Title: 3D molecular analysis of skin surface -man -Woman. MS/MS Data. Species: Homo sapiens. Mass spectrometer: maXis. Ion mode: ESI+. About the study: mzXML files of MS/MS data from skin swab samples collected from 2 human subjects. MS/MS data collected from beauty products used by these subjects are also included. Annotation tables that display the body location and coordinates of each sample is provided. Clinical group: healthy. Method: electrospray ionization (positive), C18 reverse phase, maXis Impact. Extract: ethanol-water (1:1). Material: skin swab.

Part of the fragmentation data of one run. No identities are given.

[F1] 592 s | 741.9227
mass: [226.9474,270.9734,302.9726,406.3052,499.9265,510.8185,605.8994,616.9332,682.7678,703.5652,723.3094,725.9447,739.5795,740.1525]
ab: [100,94,49,62,48,49,69,48,64,52,59,60,57,70]

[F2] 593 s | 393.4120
mass: [180.9240,189.2147,210.8163,226.9460,227.9571,256.9664,265.9654,270.9829,287.9692,311.1107,358.2286,384.4362,387.7243,390.1927]
ab: [48,44,51,100,49,61,48,51,68,65,52,80,51,47]

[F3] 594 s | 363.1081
mass: [131.9642,158.0151,158.9627,185.8492,224.0560,226.9497,227.0054,227.0294,227.9536,252.8646,294.9392,296.9143,361.1073,361.1517]
ab: [15,18,100,19,11,100,4,8,12,14,14,13,16,24]

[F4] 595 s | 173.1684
mass: [107.9642,130.0664,146.0970,160.9670,171.0645]
ab: [40,42,62,38,100]

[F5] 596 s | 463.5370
mass: [187.0874,226.9470,243.9634,270.9682,331.0691,337.6588,338.9618,393.1476,393.2084,430.9084,461.1291,461.1889,461.3385,461.8045]
ab: [47,100,60,47,35,52,36,55,89,35,41,40,44,48]

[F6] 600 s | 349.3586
mass: [134.0177,218.1855,226.9481,236.8683,243.0265,291.2259,302.3456,319.1811,337.9672,347.0814,347.1111]
ab: [57,96,92,100,92,47,61,78,78,73,51]

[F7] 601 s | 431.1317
mass: [158.9643,210.8907,226.9485,227.9473,252.8704,274.2509,294.9421,311.2956,429.3187]
ab: [18,14,100,17,6,2,14,13,17]

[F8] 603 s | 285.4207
mass: [103.0779,116.9668,121.0628,131.9756,139.1111,201.1836,202.1161,215.0492,239.0878,243.8853,243.9147,245.9076,255.0079,283.1837]
ab: [100,42,46,47,54,40,42,55,43,97,42,41,47,46]

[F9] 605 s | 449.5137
mass: [158.9543,187.7963,226.9472,243.9420,291.9870,314.3188,381.2960,382.2902,383.2656,408.3889,419.2570,446.2841,447.1210,447.2935]
ab: [34,40,100,36,25,21,54,35,33,26,40,28,30,29]

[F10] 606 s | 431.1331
mass: [90.9789,136.1035,158.9617,159.9643,226.9496,228.0285,228.9552,248.9371,309.2804,362.9303,363.0074,429.1581,429.2365]
ab: [12,11,20,13,100,3,11,7,12,12,2,6,10]

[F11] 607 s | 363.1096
mass: [78.9283,150.8812,158.9631,172.9466,226.9492,227.1850,257.7604,361.0992,361.1862,361.3451,361.3715]
ab: [18,3,42,7,100,11,5,22,19,19,23]

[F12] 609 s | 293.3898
mass: [91.1274,96.9174,129.8571,142.1661,159.0019,160.1717,161.1751,196.1489,221.1581,227.0086,229.0130,273.2878,274.2713,291.1843]
ab: [7,10,13,10,71,100,13,10,10,50,9,13,5,8]
